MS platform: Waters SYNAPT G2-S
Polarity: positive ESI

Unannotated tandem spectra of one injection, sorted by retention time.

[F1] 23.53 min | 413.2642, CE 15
> 131.9583,0.43
> 149.9848,0.60
> 195.2366,1.00
> 249.8376,0.53
> 323.6898,0.45
> 323.8322,0.47
> 325.7990,0.45
> 330.8810,0.53
> 341.9639,0.39
> 358.8147,0.48

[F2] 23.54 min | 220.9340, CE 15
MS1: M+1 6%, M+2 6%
> 116.9114,0.20
> 132.9036,1.00
> 132.9087,0.22
> 132.9187,0.27
> 133.9084,0.22
> 135.9111,0.17
> 138.9214,0.21
> 165.9533,0.16
> 171.9167,0.20
> 180.0439,0.35

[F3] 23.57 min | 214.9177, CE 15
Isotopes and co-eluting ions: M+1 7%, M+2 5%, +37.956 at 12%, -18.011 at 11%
> 133.9066,0.51
> 140.9198,0.95
> 145.0888,0.56
> 150.9184,0.83
> 155.0871,1.00
> 155.8595,0.59
> 158.9298,0.63
> 174.9705,0.63
> 199.0907,0.46
> 204.8309,0.76

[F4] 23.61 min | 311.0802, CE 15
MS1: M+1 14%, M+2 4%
> 168.1488,0.10
> 171.8577,0.08
> 186.8358,0.12
> 192.8664,0.12
> 209.8720,1.00
> 210.8770,0.34
> 211.8794,0.09
> 227.8812,0.09
> 246.8989,0.08
> 250.8973,0.19

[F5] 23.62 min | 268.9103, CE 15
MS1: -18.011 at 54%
> 125.8893,0.59
> 132.9045,0.44
> 180.9413,0.50
> 192.8713,1.00
> 194.8656,0.44
> 204.8739,0.36
> 209.8725,0.39
> 210.8853,0.47
> 212.8776,0.44
> 224.8265,0.38

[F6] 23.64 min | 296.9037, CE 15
> 116.9305,0.71
> 157.9047,0.53
> 171.8559,0.60
> 171.8620,0.91
> 188.8597,0.75
> 189.8689,1.00
> 209.8749,0.50
> 233.8560,0.95
> 234.8691,0.47
> 255.8762,0.64

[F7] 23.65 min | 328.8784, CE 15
> 136.0666,0.66
> 189.8337,0.66
> 204.8333,0.51
> 217.8363,0.53
> 232.8246,0.64
> 234.8616,0.68
> 240.8786,1.00
> 249.8347,0.92
> 269.8410,0.72
> 287.8529,0.86

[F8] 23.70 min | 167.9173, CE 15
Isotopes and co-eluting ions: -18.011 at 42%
> 102.0345,1.00
> 134.9382,0.38
> 142.0792,0.46

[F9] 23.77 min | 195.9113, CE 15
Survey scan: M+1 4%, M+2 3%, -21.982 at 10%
> 113.9198,0.76
> 119.8732,0.91
> 121.8076,0.76
> 132.8985,1.00

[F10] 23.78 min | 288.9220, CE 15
> 129.0993,0.47
> 132.9044,0.43
> 150.9135,0.39
> 172.8598,0.84
> 211.8665,0.51
> 212.8682,1.00
> 227.8819,0.39
> 229.8746,0.73
> 229.8814,0.38
> 233.8357,0.51

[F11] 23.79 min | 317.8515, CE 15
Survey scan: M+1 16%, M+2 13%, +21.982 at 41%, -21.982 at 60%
> 116.9339,0.89
> 171.8622,1.00
> 172.0827,0.65
> 196.8403,0.65
> 213.8557,0.55
> 215.8246,0.58
> 216.7924,0.65
> 230.8601,0.65
> 245.8362,0.60
> 303.8810,0.55

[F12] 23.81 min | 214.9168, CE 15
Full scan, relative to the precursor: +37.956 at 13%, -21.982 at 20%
> 114.8654,0.42
> 128.9133,0.66
> 132.9032,0.42
> 133.9113,0.57
> 134.8992,1.00
> 134.9037,0.60
> 144.0817,0.46
> 155.8564,0.55
> 167.9167,0.48
> 172.9243,0.79

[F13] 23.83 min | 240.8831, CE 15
> 134.9014,0.70
> 138.1758,0.48
> 150.9174,0.55
> 151.9219,0.55
> 156.8863,0.70
> 169.8828,0.48
> 205.8611,0.50
> 209.8698,1.00
> 215.8672,0.98
> 222.0789,0.65

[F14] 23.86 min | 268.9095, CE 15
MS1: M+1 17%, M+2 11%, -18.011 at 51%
> 118.8701,0.44
> 125.0715,0.53
> 138.0859,0.50
> 171.8568,1.00
> 177.1804,0.46
> 209.8711,0.92
> 212.8706,0.54
> 212.8868,0.43
> 228.8867,0.54
> 233.8614,0.65

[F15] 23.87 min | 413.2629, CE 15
> 188.8367,0.45
> 195.8461,0.71
> 224.8320,0.46
> 260.7654,0.50
> 268.0960,0.49
> 279.8337,0.53
> 322.8459,0.46
> 327.8109,1.00
> 365.0426,0.72
> 370.8066,0.46

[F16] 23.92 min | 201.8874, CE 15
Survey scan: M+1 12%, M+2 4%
> 105.0725,1.00

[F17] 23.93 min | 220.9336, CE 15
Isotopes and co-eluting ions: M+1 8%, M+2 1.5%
> 113.9075,0.25
> 129.9047,0.26
> 130.9105,0.28
> 132.9011,0.39
> 132.9072,0.66
> 133.9132,1.00
> 135.9025,0.24
> 147.9108,0.26
> 183.0831,0.25
> 192.0865,0.51

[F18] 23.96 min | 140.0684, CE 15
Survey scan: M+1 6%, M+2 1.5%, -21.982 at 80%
> 139.4700,1.00

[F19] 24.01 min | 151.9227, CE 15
> 107.9630,0.55
> 118.9814,0.66
> 122.9129,0.52
> 135.0406,0.86
> 143.9349,1.00

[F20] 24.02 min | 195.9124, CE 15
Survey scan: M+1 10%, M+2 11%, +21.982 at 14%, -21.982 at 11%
> 106.0669,0.38
> 116.9338,0.60
> 122.9483,0.65
> 124.9656,0.80
> 133.9138,1.00
> 138.9678,0.45
> 147.0773,0.80
> 167.9139,0.43
> 168.0783,0.65

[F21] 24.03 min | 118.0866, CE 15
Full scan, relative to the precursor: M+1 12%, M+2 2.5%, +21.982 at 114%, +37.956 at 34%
> 118.0851,1.00

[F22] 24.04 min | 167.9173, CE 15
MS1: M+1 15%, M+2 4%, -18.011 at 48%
> 110.9532,1.00
> 134.9014,0.88
> 146.7763,0.94

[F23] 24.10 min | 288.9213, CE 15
> 116.9317,0.53
> 132.9070,0.82
> 172.8634,0.81
> 196.8705,0.28
> 207.8784,0.34
> 210.8808,0.54
> 247.8849,1.00
> 248.8508,0.31
> 273.8851,0.28
> 279.1482,0.31

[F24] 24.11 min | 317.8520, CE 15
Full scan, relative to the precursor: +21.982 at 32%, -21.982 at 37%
> 111.8686,0.85
> 150.9154,0.52
> 162.8304,1.00
> 162.8745,0.55
> 198.9889,0.70
> 199.8314,0.67
> 200.8740,0.55
> 214.8803,0.77
> 233.8378,0.80
> 238.0752,0.92

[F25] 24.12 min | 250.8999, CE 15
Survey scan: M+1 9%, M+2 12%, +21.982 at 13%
> 132.9039,0.90
> 133.9030,0.65
> 133.9118,1.00
> 140.9135,0.68
> 146.9229,0.52
> 149.9058,0.40
> 151.9243,0.46
> 187.8319,0.46
> 199.0822,0.32
> 243.1060,0.33

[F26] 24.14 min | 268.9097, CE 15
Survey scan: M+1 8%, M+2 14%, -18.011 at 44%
> 122.0710,0.59
> 132.1614,0.71
> 136.9359,0.48
> 154.9060,0.59
> 171.8563,0.61
> 187.2425,0.46
> 209.8687,1.00
> 210.8773,0.90
> 211.8927,0.99
> 230.8743,0.43

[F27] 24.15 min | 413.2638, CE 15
> 140.9578,0.43
> 261.2123,0.40
> 264.8003,0.42
> 267.8086,1.00
> 275.7647,0.60
> 283.8182,0.40
> 286.0353,0.49
> 310.7718,0.46
> 311.8352,0.39
> 413.2646,0.97

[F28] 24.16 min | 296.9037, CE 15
> 128.9575,0.42
> 171.8601,1.00
> 189.8686,0.94
> 209.8724,0.36
> 210.8689,0.39
> 210.8768,0.33
> 229.8940,0.40
> 233.8587,0.31
> 265.0140,0.39
> 266.1096,0.38

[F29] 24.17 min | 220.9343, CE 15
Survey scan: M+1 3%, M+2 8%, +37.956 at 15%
> 115.0569,0.58
> 132.9051,1.00
> 134.9038,0.46
> 138.9278,0.46
> 151.9201,0.82
> 157.8995,0.92
> 167.0825,0.60
> 175.9439,0.78
> 185.9697,0.48
> 191.9400,0.70

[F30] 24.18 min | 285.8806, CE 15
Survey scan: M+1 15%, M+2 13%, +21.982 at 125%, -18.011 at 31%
> 156.8918,0.12
> 192.8651,0.11
> 192.8705,0.12
> 209.8720,1.00
> 210.8690,0.16
> 210.8789,0.12
> 228.8825,0.12
> 245.8887,0.10
> 247.8874,0.16
> 250.9035,0.12

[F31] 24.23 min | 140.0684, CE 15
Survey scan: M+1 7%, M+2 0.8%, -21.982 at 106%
> 114.6314,0.42
> 135.8425,0.53
> 140.0676,1.00

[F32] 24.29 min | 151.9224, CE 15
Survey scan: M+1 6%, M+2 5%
> 149.1508,0.39
> 150.3315,1.00

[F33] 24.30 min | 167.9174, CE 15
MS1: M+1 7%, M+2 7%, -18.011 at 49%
> 111.0587,0.68
> 122.9565,1.00
> 123.9577,0.71
> 152.9048,0.49

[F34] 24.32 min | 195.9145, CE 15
> 120.9545,0.88
> 132.9048,0.90
> 136.0445,0.54
> 136.8785,0.50
> 136.9323,0.92
> 138.9661,0.40
> 151.9216,0.29
> 168.9274,1.00

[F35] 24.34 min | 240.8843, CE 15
> 132.9052,0.82
> 133.9155,0.96
> 149.9059,0.75
> 150.9065,0.76
> 150.9164,0.76
> 156.8894,0.91
> 172.8649,0.73
> 184.9341,0.91
> 188.8549,1.00
> 229.9244,0.93

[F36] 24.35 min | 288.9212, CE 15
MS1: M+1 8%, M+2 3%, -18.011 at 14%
> 140.9095,0.33
> 156.8876,0.31
> 162.9080,0.28
> 193.8704,0.49
> 209.8706,0.99
> 210.8717,1.00
> 210.8819,0.85
> 211.8689,0.91
> 212.8678,0.67
> 217.8014,0.35

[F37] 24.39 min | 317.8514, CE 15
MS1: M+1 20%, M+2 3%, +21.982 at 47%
> 106.8882,0.38
> 149.0967,0.70
> 171.8566,0.43
> 179.2231,0.51
> 197.7958,0.53
> 200.8735,0.43
> 232.8591,0.49
> 240.8882,0.57
> 249.8308,0.38
> 252.8979,1.00

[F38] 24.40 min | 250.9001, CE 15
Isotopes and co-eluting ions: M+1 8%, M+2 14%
> 132.9050,0.35
> 134.9407,0.25
> 149.9077,1.00
> 150.9111,0.38
> 150.9160,0.30
> 162.0749,0.25
> 176.8957,0.27
> 187.1177,0.31
> 194.9081,0.52
> 210.0871,0.25

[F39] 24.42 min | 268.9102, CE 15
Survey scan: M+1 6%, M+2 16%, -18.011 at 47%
> 156.8901,0.43
> 182.9399,0.33
> 184.0252,0.28
> 189.8714,0.25
> 192.8662,0.45
> 193.8711,0.33
> 209.8743,0.24
> 210.8801,0.24
> 210.8862,1.00
> 255.1344,0.28

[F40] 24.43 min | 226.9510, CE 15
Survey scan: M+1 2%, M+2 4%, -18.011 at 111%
> 112.8998,0.12
> 132.9042,1.00
> 134.9420,0.10
> 149.9035,0.22
> 149.9078,0.32
> 150.9140,0.19
> 156.0606,0.11
> 167.9921,0.11
> 190.9299,0.09
> 212.9175,0.15

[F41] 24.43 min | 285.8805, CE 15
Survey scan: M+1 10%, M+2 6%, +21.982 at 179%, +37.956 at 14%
> 140.9587,0.15
> 172.8615,0.12
> 192.8713,0.20
> 193.7695,0.14
> 195.8903,0.10
> 209.8732,1.00
> 210.8736,0.21
> 227.8859,0.29
> 228.8929,0.10
> 229.8741,0.15

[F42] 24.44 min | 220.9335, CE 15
> 132.9030,0.41
> 133.9114,1.00
> 149.0390,0.21
> 150.9112,0.38
> 151.9137,0.39
> 151.9236,0.36
> 156.8896,0.45
> 179.9928,0.26
> 181.0471,0.28
> 201.9258,0.26

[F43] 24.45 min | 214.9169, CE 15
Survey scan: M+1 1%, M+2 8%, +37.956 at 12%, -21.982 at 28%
> 112.9685,0.52
> 118.9394,0.58
> 130.9131,0.57
> 132.9056,0.64
> 133.9051,0.86
> 133.9145,0.93
> 140.9147,1.00
> 151.9194,0.41
> 159.9561,0.64
> 176.0611,0.53

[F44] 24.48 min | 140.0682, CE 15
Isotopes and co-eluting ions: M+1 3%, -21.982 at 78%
> 101.9804,1.00

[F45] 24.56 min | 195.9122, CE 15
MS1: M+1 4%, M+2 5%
> 112.8981,1.00
> 120.9539,0.95
> 136.9029,0.66
> 138.8927,0.52
> 150.9134,0.68
> 156.8917,0.75
> 168.9242,0.45
> 173.0833,0.36
> 183.0918,0.55

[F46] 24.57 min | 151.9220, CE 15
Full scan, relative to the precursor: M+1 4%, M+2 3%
> 110.0474,1.00
> 139.3915,0.59
> 142.6293,0.68

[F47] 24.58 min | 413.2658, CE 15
> 195.9790,0.48
> 212.8903,0.60
> 225.8271,0.48
> 246.8170,0.48
> 249.8337,1.00
> 251.8209,0.47
> 276.7644,0.62
> 304.8019,0.61
> 355.7820,0.82
> 394.9528,0.61

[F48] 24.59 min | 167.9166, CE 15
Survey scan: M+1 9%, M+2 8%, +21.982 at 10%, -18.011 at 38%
> 104.9604,1.00
> 128.0604,0.74
> 144.8636,0.71

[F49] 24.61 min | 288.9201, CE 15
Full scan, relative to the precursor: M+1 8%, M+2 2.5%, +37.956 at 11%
> 117.9348,0.37
> 128.8697,1.00
> 144.8698,0.36
> 183.8811,0.37
> 186.9253,0.57
> 196.8731,0.38
> 212.8708,0.56
> 229.8737,0.39
> 232.9041,0.76
> 233.8373,0.55

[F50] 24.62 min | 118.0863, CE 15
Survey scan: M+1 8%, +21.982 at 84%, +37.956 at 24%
> 115.5247,1.00
> 115.8891,0.50
> 118.0864,0.56

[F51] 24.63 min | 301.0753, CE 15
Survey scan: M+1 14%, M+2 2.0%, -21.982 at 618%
> 111.8707,0.81
> 128.8656,0.76
> 128.8729,0.62
> 175.8499,0.81
> 188.9268,0.58
> 196.8616,0.55
> 209.8746,0.69
> 213.8840,0.70
> 254.8456,0.53
> 285.8797,1.00

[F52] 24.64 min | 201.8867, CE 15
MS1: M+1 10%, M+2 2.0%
> 106.9638,0.29
> 120.9499,0.32
> 131.0757,0.30
> 132.9059,0.24
> 145.0639,0.25
> 149.9046,1.00
> 156.8916,0.25
> 161.0525,0.34
> 166.9326,0.37
> 167.8713,0.30

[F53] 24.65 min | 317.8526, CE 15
> 118.0523,1.00
> 172.8634,0.83
> 184.8982,0.52
> 187.8288,0.58
> 198.9004,0.52
> 206.8305,0.53
> 218.8719,0.58
> 258.8325,0.65
> 259.8715,0.53
> 284.8719,0.52

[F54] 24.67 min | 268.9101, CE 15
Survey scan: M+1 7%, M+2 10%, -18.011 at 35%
> 106.0672,0.42
> 112.9018,0.42
> 145.1034,0.68
> 173.8620,0.45
> 198.9264,0.46
> 209.8777,0.46
> 210.8848,1.00
> 228.8918,0.40
> 243.0682,0.49
> 247.9617,0.41

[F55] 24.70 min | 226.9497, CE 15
> 117.0686,0.32
> 132.9042,1.00
> 132.9079,0.44
> 134.9064,0.26
> 140.9171,0.41
> 148.9071,0.53
> 149.9066,0.33
> 158.8922,0.28
> 167.9153,0.44
> 210.9897,0.43

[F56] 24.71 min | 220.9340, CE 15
> 132.9034,0.33
> 133.9105,1.00
> 142.0724,0.20
> 149.0853,0.23
> 150.9120,0.18
> 151.9213,0.21
> 153.0717,0.26
> 168.9229,0.30
> 183.0936,0.20
> 192.8886,0.17

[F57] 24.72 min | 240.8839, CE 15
> 111.0009,0.26
> 116.9290,0.22
> 132.9059,0.23
> 133.9056,0.27
> 133.9131,1.00
> 134.9189,0.25
> 156.8892,0.21
> 172.8635,0.23
> 198.9301,0.22
> 201.1569,0.23

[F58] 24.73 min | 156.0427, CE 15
> 148.9108,1.00

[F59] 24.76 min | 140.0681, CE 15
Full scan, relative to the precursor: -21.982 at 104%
> 134.2574,1.00

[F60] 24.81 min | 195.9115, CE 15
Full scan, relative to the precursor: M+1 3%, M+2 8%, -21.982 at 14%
> 100.9373,0.39
> 104.9582,0.59
> 105.9592,0.47
> 120.9418,0.87
> 120.9521,1.00
> 156.8705,0.58
> 156.8903,0.42
> 178.9009,0.44
